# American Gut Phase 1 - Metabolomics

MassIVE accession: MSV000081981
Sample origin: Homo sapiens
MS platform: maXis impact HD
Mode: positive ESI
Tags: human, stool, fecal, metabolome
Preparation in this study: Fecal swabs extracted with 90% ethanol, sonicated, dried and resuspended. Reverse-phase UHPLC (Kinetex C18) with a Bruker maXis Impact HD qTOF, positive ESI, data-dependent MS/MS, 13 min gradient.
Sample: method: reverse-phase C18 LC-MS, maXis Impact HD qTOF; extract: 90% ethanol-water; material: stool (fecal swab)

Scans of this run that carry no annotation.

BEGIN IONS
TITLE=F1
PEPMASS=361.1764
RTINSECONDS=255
101.0245 18
126.0563 18
129.0551 17
138.0522 12
172.0770 13
186.0986 15
188.0658 13
191.0810 43
216.1023 39
226.1066 21
231.1133 22
297.1184 14
343.1570 23
361.1722 100
END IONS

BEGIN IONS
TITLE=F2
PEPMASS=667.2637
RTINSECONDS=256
87.0430 18
103.0371 11
134.0530 11
207.1164 11
240.1257 11
264.1725 12
300.1104 12
316.1298 15
343.1007 14
344.1274 11
345.1369 13
649.2396 16
655.8105 13
667.2631 100
END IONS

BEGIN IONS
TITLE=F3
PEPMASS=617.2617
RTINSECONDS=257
245.9380 78
246.9207 67
247.9334 45
274.9319 37
289.9423 49
291.9370 39
299.1385 40
331.9533 52
393.9683 84
413.9754 56
475.9942 49
477.9846 58
540.0052 100
558.0200 40
END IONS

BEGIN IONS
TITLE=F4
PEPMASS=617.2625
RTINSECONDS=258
243.9401 42
245.9361 78
247.9315 45
269.9359 36
289.9462 36
299.1420 40
331.9532 56
415.9734 45
455.9817 36
475.9927 40
477.9915 46
540.0025 100
558.0162 38
617.2704 36
END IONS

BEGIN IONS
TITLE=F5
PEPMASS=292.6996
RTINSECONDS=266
85.0275 36
95.0833 19
144.1024 12
165.1362 9
183.0952 8
215.1252 24
225.1914 7
227.1800 100
238.0644 7
253.1369 8
255.0759 6
262.1467 16
263.1406 7
263.2538 12
END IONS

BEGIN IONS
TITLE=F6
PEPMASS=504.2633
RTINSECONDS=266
87.0422 13
89.1218 8
144.9756 9
223.1066 9
265.1620 17
327.0799 9
395.9658 9
443.2749 8
450.0896 8
452.2337 8
468.2416 12
468.9693 9
496.2381 8
504.2640 100
END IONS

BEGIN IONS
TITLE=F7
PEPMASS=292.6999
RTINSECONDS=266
85.0286 48
86.0193 10
107.0879 10
133.0470 14
144.1048 13
155.1021 9
194.0394 17
198.1430 10
227.1457 17
227.1782 100
251.1162 12
261.1412 12
262.1404 10
263.2469 37
END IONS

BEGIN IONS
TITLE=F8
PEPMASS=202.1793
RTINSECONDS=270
133.9798 8
147.0658 6
159.1177 5
160.0820 3
165.0233 5
174.1876 38
184.1712 29
202.1780 100
END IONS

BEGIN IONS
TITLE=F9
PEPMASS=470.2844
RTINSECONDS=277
86.0948 3
149.1333 6
159.1198 3
355.2475 4
357.2769 15
377.2020 3
394.2707 5
399.1066 3
409.2385 4
413.2814 4
416.3121 3
440.8545 3
467.2360 4
470.2877 100
END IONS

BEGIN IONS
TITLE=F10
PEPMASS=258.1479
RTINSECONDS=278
129.0709 8
133.0686 3
155.1458 5
171.0770 4
175.0652 4
176.0718 4
182.1008 4
183.0661 9
185.0781 5
186.0498 4
196.1374 4
198.0903 16
212.1088 4
258.1500 100
END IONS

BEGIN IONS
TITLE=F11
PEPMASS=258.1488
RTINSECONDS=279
88.0735 3
99.0793 3
146.0599 3
162.0533 3
184.0739 12
185.0818 4
198.0970 10
199.0986 5
203.1455 3
212.1069 3
214.0906 3
221.1953 4
239.1479 3
258.1488 100
END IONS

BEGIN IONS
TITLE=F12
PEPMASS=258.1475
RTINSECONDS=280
81.0676 4
140.8924 5
158.0608 7
162.0520 5
173.0862 5
183.0658 6
184.0730 16
185.0833 4
186.0556 8
198.0927 19
198.1859 7
199.0962 6
206.0973 5
258.1502 100
END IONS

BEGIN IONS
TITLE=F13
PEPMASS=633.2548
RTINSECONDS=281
177.1117 6
183.1375 4
239.1175 7
255.1118 8
271.1446 5
284.1193 4
299.1387 50
300.1429 10
326.1305 4
327.1288 7
427.1492 4
429.1663 5
583.2314 3
633.2564 100
END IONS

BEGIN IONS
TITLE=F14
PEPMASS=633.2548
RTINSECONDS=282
89.0580 9
102.0674 6
221.1365 7
226.1061 6
253.1351 7
255.1081 7
284.1133 7
285.1207 7
299.1388 43
300.1387 10
301.1291 6
427.1512 6
583.2529 7
633.2548 100
END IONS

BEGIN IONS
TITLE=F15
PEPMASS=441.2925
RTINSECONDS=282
139.1167 6
144.0849 5
153.0888 5
227.1657 5
263.2523 9
291.2031 5
291.2432 43
292.2436 12
293.1095 6
295.1975 5
309.2502 100
310.2536 21
439.2168 7
441.2913 53
END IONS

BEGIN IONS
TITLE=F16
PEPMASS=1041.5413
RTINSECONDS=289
227.9817 6
293.1302 4
299.1357 20
412.2103 4
415.9866 4
633.2534 100
634.2550 35
635.1915 4
635.2640 11
705.4011 5
764.0311 4
870.9563 4
926.4653 5
992.4219 6
END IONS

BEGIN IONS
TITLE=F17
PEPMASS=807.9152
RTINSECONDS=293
269.1302 2
297.1243 32
298.1242 9
299.1387 2
355.2460 16
356.2496 6
472.2980 13
473.3156 2
583.2556 100
583.7620 11
584.2563 47
584.7694 2
585.2628 7
663.4129 2
END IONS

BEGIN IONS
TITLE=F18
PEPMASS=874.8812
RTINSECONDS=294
237.1068 3
271.1033 2
295.1062 3
297.1230 25
298.1287 7
299.1301 5
300.1500 4
449.0513 2
465.2176 2
472.3056 4
500.1771 3
583.2543 100
584.2582 35
585.2640 3
END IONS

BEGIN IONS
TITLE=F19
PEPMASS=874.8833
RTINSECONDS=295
251.1228 2
297.1225 23
298.1303 4
299.1266 3
466.2311 1
524.2343 1
583.2548 100
583.7594 3
584.2056 2
584.2587 29
584.7498 1
585.2659 9
586.2524 2
605.2482 1
END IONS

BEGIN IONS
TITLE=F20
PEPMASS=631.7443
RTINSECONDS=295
162.0927 7
177.0898 8
231.0890 7
297.1258 31
298.1218 10
299.1376 33
331.2069 7
450.1461 7
450.2055 10
494.2675 8
508.2259 8
582.2509 38
583.2527 100
584.2630 16
END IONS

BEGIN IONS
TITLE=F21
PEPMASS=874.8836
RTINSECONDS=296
253.1298 3
279.1128 3
297.1251 23
298.1266 6
299.1385 1
435.1822 1
506.2105 1
525.2392 1
583.1533 2
583.2552 100
583.7662 4
584.2579 36
585.2598 9
586.2493 1
END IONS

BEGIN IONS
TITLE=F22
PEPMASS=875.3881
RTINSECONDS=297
225.1004 3
297.1237 47
298.1218 7
299.1350 6
403.1538 4
422.1871 4
463.2052 4
528.8127 4
540.2372 5
555.2617 5
583.1955 4
583.2543 100
584.2578 63
811.9269 4
END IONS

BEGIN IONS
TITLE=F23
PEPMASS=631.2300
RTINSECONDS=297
133.0831 23
190.0873 41
283.1055 26
284.1238 21
297.1216 51
299.1374 100
300.1375 36
342.1524 20
429.1666 34
582.2458 51
583.2391 25
584.2605 20
602.5995 22
628.2881 22
END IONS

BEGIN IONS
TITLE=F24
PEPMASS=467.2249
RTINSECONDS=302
102.0677 11
147.1137 34
165.1329 9
285.1476 13
298.2757 15
299.1407 10
319.2674 11
337.2806 9
347.1886 10
355.1774 9
413.3013 9
431.3444 10
465.2099 10
467.2207 100
END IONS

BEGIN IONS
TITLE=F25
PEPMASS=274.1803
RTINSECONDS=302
103.0958 8
107.0673 6
154.0582 6
159.0664 11
172.0748 9
173.0844 6
184.0787 9
186.0906 12
187.0425 6
240.1534 6
249.1686 6
251.1528 6
272.1634 15
274.1768 100
END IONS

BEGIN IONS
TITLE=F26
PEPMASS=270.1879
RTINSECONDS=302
130.0619 20
135.0287 17
137.0569 18
144.0796 15
157.1997 19
159.0663 100
173.0830 26
183.0656 21
184.0758 22
185.0894 18
186.0854 13
198.0947 14
237.1504 13
257.1323 18
END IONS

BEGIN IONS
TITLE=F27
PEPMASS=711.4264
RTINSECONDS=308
209.1353 5
273.1235 5
366.1259 6
392.2738 7
413.2654 100
414.2677 34
415.2642 6
468.7767 6
643.3676 6
651.3025 5
674.3997 5
698.8246 5
708.3874 5
709.4659 9
END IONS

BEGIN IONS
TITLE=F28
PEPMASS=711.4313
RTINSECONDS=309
115.0525 11
124.0853 13
227.1153 12
229.9549 11
392.2944 16
400.8278 11
407.1232 12
413.2659 100
414.2706 38
415.2655 12
667.8197 12
687.2762 16
689.2631 12
709.4663 35
END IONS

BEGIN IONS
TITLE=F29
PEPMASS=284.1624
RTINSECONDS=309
158.1232 5
159.0664 11
167.0733 8
174.0533 7
183.0692 8
184.0749 11
185.0807 6
188.0692 5
196.0748 25
198.0891 4
210.0947 8
224.1086 16
238.1194 4
284.1636 100
END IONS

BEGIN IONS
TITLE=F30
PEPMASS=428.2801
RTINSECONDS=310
133.0627 8
157.0974 7
172.1300 8
173.1367 12
173.9799 7
184.0534 7
199.1496 7
335.2374 8
344.0523 8
353.2495 17
391.1492 7
397.8943 11
415.1630 8
428.2829 100
END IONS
